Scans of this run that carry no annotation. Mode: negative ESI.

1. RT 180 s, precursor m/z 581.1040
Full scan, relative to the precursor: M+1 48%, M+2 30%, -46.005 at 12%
77.0748 59,
85.9780 65,
89.0413 266,
282.9953 141,
340.9833 688,
342.9619 81,
398.9690 109,
415.0024 275,
419.3378 70,
431.0309 388,
486.7630 69,
491.0003 388,
521.0833 1000,
556.8316 69

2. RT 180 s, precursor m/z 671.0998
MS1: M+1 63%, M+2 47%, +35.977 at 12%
490.9997 1000

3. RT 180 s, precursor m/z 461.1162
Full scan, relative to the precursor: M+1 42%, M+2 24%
89.0414 839,
281.0158 249,
282.9953 52,
339.0035 148,
355.0349 55,
371.0661 1000,
445.0832 98

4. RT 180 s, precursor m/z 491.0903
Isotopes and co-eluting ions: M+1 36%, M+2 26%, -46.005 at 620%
90.8748 112,
268.9432 601,
299.1017 152,
340.9805 151,
342.9630 551,
358.9927 691,
377.0026 217,
390.1322 124,
449.0441 1000,
491.0920 573

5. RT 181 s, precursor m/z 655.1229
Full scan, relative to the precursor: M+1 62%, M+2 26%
59.0123 1000,
89.0412 570,
93.0655 366,
133.0311 363,
171.1913 345,
223.0272 539,
299.0253 544,
357.0143 700,
565.0215 618

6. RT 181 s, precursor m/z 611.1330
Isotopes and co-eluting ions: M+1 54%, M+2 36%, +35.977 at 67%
89.0414 320,
282.9948 115,
340.9831 790,
342.9625 99,
398.9715 112,
415.0029 157,
431.0328 325,
449.0479 42,
505.0558 76,
521.0837 1000

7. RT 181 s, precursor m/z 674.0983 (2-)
61.9869 1000,
491.9988 62,
492.9997 150,
494.0020 224

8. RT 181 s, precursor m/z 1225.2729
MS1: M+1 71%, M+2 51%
89.0412 141,
184.9115 95,
340.9832 375,
398.9691 105,
416.0016 109,
431.0338 307,
521.0820 1000,
522.0845 383,
523.0840 709,
905.0708 137,
1148.7703 116

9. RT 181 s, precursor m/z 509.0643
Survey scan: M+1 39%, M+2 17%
55.9042 160,
82.9637 160,
105.1146 151,
176.2172 182,
268.9435 369,
342.9628 394,
358.9934 553,
373.0696 198,
377.0089 362,
449.0409 1000

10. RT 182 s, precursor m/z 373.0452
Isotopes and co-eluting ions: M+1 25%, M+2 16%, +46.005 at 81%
69.0668 96,
74.9892 110,
80.0389 81,
86.9381 92,
87.0196 90,
89.0414 257,
90.9599 96,
91.0206 983,
93.0001 123,
225.0067 360,
266.9655 120,
282.9945 1000,
299.8098 100,
357.0146 963,
358.9929 217,
373.0454 389

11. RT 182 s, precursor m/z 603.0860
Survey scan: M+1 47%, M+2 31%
63.8966 290,
89.0411 446,
146.8628 305,
146.9539 324,
148.0592 271,
340.9825 1000,
451.4960 347,
462.8993 339,
521.0791 777

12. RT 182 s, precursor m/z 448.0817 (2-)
57.2718 100,
71.6812 99,
74.4492 111,
89.0413 1000,
90.0407 125,
95.4366 106,
128.4880 124,
174.8405 119,
193.7502 113,
221.3105 107,
234.5198 123,
357.0376 169,
358.0315 251,
448.0807 560

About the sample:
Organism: Homo sapiens
Mass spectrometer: Thermo Scientific Q Exactive Orbitrap
Preparation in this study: 40 µL CSF extracted with cold MeOH:MeCN:H2O (5:3:2), shaken, centrifuged; supernatant analysed by UHPLC-MS on Q Exactive or Exploris 120, positive and negative modes, metabolomics, lipidomics and oxylipin panels.
Treatment: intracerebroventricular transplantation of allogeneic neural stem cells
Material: cerebrospinal fluid
Time: 6 months after transplantation
Method: lipidomics negative mode
Clinical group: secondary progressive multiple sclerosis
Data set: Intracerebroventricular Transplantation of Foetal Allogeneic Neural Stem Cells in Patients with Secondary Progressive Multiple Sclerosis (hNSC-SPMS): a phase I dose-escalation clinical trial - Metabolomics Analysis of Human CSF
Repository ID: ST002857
